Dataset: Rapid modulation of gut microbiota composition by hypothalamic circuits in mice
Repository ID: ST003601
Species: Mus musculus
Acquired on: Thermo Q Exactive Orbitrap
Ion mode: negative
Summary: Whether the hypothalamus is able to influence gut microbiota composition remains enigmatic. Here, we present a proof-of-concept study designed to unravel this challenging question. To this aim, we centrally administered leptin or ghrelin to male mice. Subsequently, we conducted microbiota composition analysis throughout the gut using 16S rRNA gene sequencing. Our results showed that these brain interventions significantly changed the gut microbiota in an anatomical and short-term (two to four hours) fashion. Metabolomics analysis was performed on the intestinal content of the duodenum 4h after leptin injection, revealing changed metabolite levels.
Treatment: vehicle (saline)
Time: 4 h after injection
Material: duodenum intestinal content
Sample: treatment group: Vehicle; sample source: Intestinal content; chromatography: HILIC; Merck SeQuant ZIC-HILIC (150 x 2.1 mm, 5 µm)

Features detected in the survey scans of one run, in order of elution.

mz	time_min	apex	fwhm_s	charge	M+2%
98.026	22.04	5.4e4	39	-	-
192.856	22.04	2.6e4	16	-	-
326.904	22.10	8.1e4	193	-	-
90.981	22.15	4.5e5	84	-	-
68.996	22.15	3.4e5	16	-	-
191.863	22.15	4.4e4	32	-	-
73.971	22.15	3.3e4	13	-	-
209.920	22.21	3.3e4	71	-	-
139.005	22.26	4.6e4	23	-	-
450.286	22.26	2.9e4	26	-	-
197.808	22.31	2.0e5	35	-	-
199.806	22.31	1.0e5	26	-	-
311.223	22.31	4.0e4	68	-	-
302.942	22.31	4.0e4	29	-	-
240.911	22.37	6.7e4	61	-	-
162.833	22.42	3.7e4	48	-	-
247.892	22.42	3.0e4	29	-	-
145.863	22.47	6.4e4	23	-	-
146.029	22.47	4.5e4	29	-	-
394.891	22.47	4.2e4	39	-	-
195.812	22.53	1.2e5	39	-	-
182.998	22.53	9.3e4	61	-	-
188.934	22.53	5.8e4	48	-	-
248.887	22.53	5.7e4	68	-	-
98.026	22.53	5.5e4	48	-	-
173.094	22.53	3.7e4	19	-	-
153.032	22.53	3.5e4	61	-	-
187.853	22.58	7.4e4	74	-	-
325.239	22.58	5.7e4	128	-	-
114.991	22.58	4.0e4	26	-	-
189.871	22.58	3.8e4	116	-	-
169.063	22.58	3.8e4	26	-	-
114.021	22.58	3.8e4	26	-	-
132.068	22.58	3.6e4	74	-	-
213.917	22.58	2.6e4	29	-	-
91.028	22.64	4.3e5	55	-	-
90.990	22.64	1.1e5	70	-	-
112.989	22.64	4.7e4	35	-	-
74.025	22.64	4.1e4	42	-	-
155.875	22.69	6.0e4	26	-	-
